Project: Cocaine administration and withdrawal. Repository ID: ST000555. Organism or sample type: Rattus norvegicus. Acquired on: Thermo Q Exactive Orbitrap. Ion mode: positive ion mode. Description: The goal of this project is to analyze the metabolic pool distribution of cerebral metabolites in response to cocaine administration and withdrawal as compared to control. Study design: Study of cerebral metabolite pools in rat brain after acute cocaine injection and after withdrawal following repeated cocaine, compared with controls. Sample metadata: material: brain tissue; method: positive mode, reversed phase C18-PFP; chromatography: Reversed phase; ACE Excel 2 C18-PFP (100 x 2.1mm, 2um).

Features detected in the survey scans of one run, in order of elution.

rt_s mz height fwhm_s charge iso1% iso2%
33 436.6 3.3e4 3 - - -
33 332.8 3.3e4 2 - - -
33 469.8 3.2e4 3 - - -
33 501.8 3.2e4 2 - - -
33 439.4 3.2e4 3 - - -
33 584.8 3.1e4 3 - - -
33 134.1 8.3e4 3 - - -
33 400.0 7.5e4 3 - - -
33 402.4 7.2e4 4 - - -
33 305.6 6.8e4 3 - - -
33 161.1 6.1e4 4 - - -
33 86.3 5.4e4 3 - - -
33 414.8 4.3e4 3 - - -
33 517.0 4.1e4 3 1 46 -
33 217.1 4.1e4 5 - - -
33 286.7 4.0e4 4 - - -
33 581.9 3.5e4 2 1 59 -
33 602.6 3.5e4 4 - - -
33 142.6 3.2e4 4 - - -
33 509.3 2.9e4 2 - - -
34 400.4 1.3e5 3 - - -
34 265.2 1.2e5 3 1 28 16
34 401.6 6.2e4 2 - - -
34 403.5 4.5e4 3 - - -
34 250.0 3.8e4 4 - - -
34 262.1 3.5e4 4 - - -
34 468.8 3.0e4 3 - - -
34 301.0 4.7e4 2 - - -
34 486.8 3.3e4 4 - - -
34 771.9 3.1e4 3 - - -
35 215.2 7.3e4 2 - - -
35 302.9 4.8e4 4 - - -
35 171.1 9.4e4 5 - - -
35 183.1 9.2e4 2 - - -
35 155.1 4.7e4 4 - - -
35 456.8 3.3e4 3 - - -
35 404.7 3.0e4 4 - - -
36 298.3 3.3e4 2 - - -
36 850.4 6.1e4 4 - - -
36 85.1 5.2e4 4 - - -
36 612.8 4.4e4 3 - - -
36 80.3 3.6e4 4 - - -
36 973.1 3.5e4 2 - - -
36 582.7 2.8e4 4 - - -
36 562.6 1.2e5 3 1 35 -
36 662.7 8.5e4 3 - - -
36 630.6 8.5e4 2 - - -
36 730.6 8.2e4 4 - - -
36 782.4 6.0e4 2 - - -
36 564.6 5.9e4 1 - - -
36 682.7 5.6e4 3 - - -
36 598.7 5.5e4 4 - - -
36 596.7 4.9e4 3 - - -
36 594.1 4.6e4 5 - - -
36 986.5 4.6e4 4 - - -
36 848.2 4.4e4 2 1 66 -
36 691.0 4.4e4 5 - - -
36 746.9 4.1e4 4 - - -
36 900.6 3.9e4 2 - - -
36 834.6 3.5e4 2 - - -
36 860.7 2.8e4 2 - - -
37 242.9 1.3e5 2 - - -
37 410.8 1.3e5 2 - - -
37 510.7 1.1e5 4 - - -
37 578.7 1.1e5 2 1 43 -
37 546.7 9.5e4 2 - - -
37 698.6 9.0e4 2 - - -
37 594.7 8.6e4 2 - - -
37 526.7 7.9e4 2 - - -
37 462.9 6.5e4 3 - - -
37 714.6 6.5e4 4 - - -
37 277.0 6.1e4 2 - - -
37 678.5 5.6e4 5 - - -
37 603.9 5.5e4 4 - - -
37 344.8 5.4e4 2 - - -
37 869.3 5.2e4 4 1 73 -
37 261.0 4.1e4 2 - - -
37 854.2 3.3e4 2 1 62 -
37 419.9 3.3e4 2 - - -
37 605.7 3.3e4 5 - - -
37 707.7 3.0e4 3 - - -
37 927.0 3.0e4 6 - - -
37 646.7 8.7e4 3 1 52 -
37 109.0 8.3e4 3 - - -
37 587.7 7.8e4 3 1 45 -
37 394.9 7.2e4 2 - - -
37 519.9 7.1e4 3 1 37 -
37 798.5 6.7e4 4 1 77 -
37 671.8 6.4e4 4 - - -
37 374.9 6.3e4 2 - - -
37 603.6 6.3e4 5 - - -
37 614.7 6.1e4 3 - - -
37 714.0 6.0e4 3 - - -
37 698.3 6.0e4 5 - - -
37 512.7 5.7e4 3 - - -
37 766.6 5.5e4 3 - - -
37 818.6 5.5e4 3 - - -
37 368.0 5.4e4 3 - - -
37 384.0 5.3e4 3 - - -
37 816.3 5.3e4 3 1 67 -
37 873.3 5.2e4 4 1 84 -
37 648.6 5.1e4 2 - - -
37 548.7 5.1e4 4 - - -
37 836.3 5.1e4 2 - - -
37 716.3 4.8e4 5 1 64 -
37 982.4 4.8e4 2 - - -
37 428.8 4.3e4 2 - - -
37 645.9 4.2e4 3 - - -
37 444.6 4.2e4 2 - - -
37 807.5 4.1e4 3 - - -
37 924.5 4.0e4 3 - - -
37 950.5 3.8e4 3 - - -
37 788.1 3.7e4 4 - - -
37 911.2 3.7e4 2 - - -
37 412.7 3.6e4 4 - - -
37 280.9 1.0e5 2 - - -
37 232.1 9.6e4 3 - - -
37 679.5 9.5e4 3 - - -
37 189.2 9.2e4 4 - - -
37 684.2 8.5e4 2 - - -
37 897.8 7.5e4 3 - - -
37 956.0 7.5e4 4 1 50 -
37 705.8 7.3e4 2 1 67 -
37 882.3 7.2e4 5 1 69 -
37 687.6 7.2e4 3 - - -
37 953.9 7.1e4 2 - - -
37 284.0 7.0e4 2 - - -
37 883.6 6.9e4 3 1 77 -
37 831.5 6.9e4 3 - - -
37 970.8 6.9e4 4 - - -
37 451.9 6.8e4 2 - - -
37 655.8 6.8e4 3 - - -
37 591.9 6.7e4 3 - - -
37 619.6 6.5e4 2 1 64 -
37 503.8 6.5e4 2 - - -
37 537.8 6.4e4 2 - - -
37 664.8 6.4e4 4 - - -
37 589.8 6.3e4 2 - - -
37 741.6 6.3e4 2 - - -
37 890.5 6.2e4 4 - - -
37 879.3 6.2e4 3 - - -
37 467.8 6.1e4 3 - - -
37 688.6 6.1e4 2 - - -
37 595.7 6.0e4 3 - - -
37 557.3 5.7e4 3 - - -
37 571.8 5.6e4 3 1 58 -
37 661.9 5.5e4 3 - - -
37 615.9 5.4e4 3 - - -
37 634.1 5.3e4 3 - - -
37 656.9 5.3e4 3 - - -
37 631.8 5.2e4 3 - - -
37 639.5 5.2e4 5 - - -
37 604.8 5.2e4 3 - - -
37 895.2 5.0e4 4 - - -
37 580.7 5.0e4 4 - - -
37 920.0 5.0e4 4 1 64 -
37 621.7 4.9e4 4 - - -
37 748.7 4.9e4 3 - - -
37 551.9 4.9e4 5 1 51 -
37 597.7 4.8e4 3 - - -
37 200.2 4.8e4 8 - - -
37 755.5 4.7e4 6 - - -
37 703.5 4.7e4 2 - - -
37 568.2 4.7e4 3 - - -
37 987.5 4.6e4 4 1 98 -
37 928.1 4.6e4 3 - - -
37 651.2 4.6e4 4 - - -
37 893.6 4.6e4 4 - - -
37 676.3 4.5e4 2 - - -
37 535.7 4.5e4 3 - - -
37 990.6 4.4e4 3 - - -
37 435.9 4.4e4 4 - - -
37 719.7 4.4e4 3 - - -
37 602.2 4.4e4 3 - - -
37 364.7 4.4e4 3 - - -
37 635.7 4.4e4 4 - - -
37 576.0 4.3e4 4 - - -
37 544.7 4.2e4 5 - - -
37 708.7 4.2e4 4 - - -
37 462.1 4.1e4 2 - - -
37 673.6 4.1e4 3 - - -
37 584.7 4.1e4 2 - - -
37 532.8 4.0e4 5 - - -
37 966.9 4.0e4 3 1 94 -
37 553.9 4.0e4 3 - - -
37 851.4 4.0e4 5 - - -
37 836.8 4.0e4 3 - - -
37 543.9 3.9e4 3 - - -
37 663.8 3.9e4 4 - - -
37 666.6 3.9e4 5 - - -
37 791.4 3.8e4 5 - - -
37 769.7 3.7e4 3 - - -
37 701.7 3.7e4 6 - - -
37 671.4 3.6e4 3 - - -
37 792.4 3.6e4 4 - - -
37 691.8 3.6e4 4 - - -
37 775.2 3.6e4 5 - - -
37 718.4 3.5e4 4 - - -
37 446.7 3.5e4 6 - - -
37 795.4 3.5e4 4 - - -
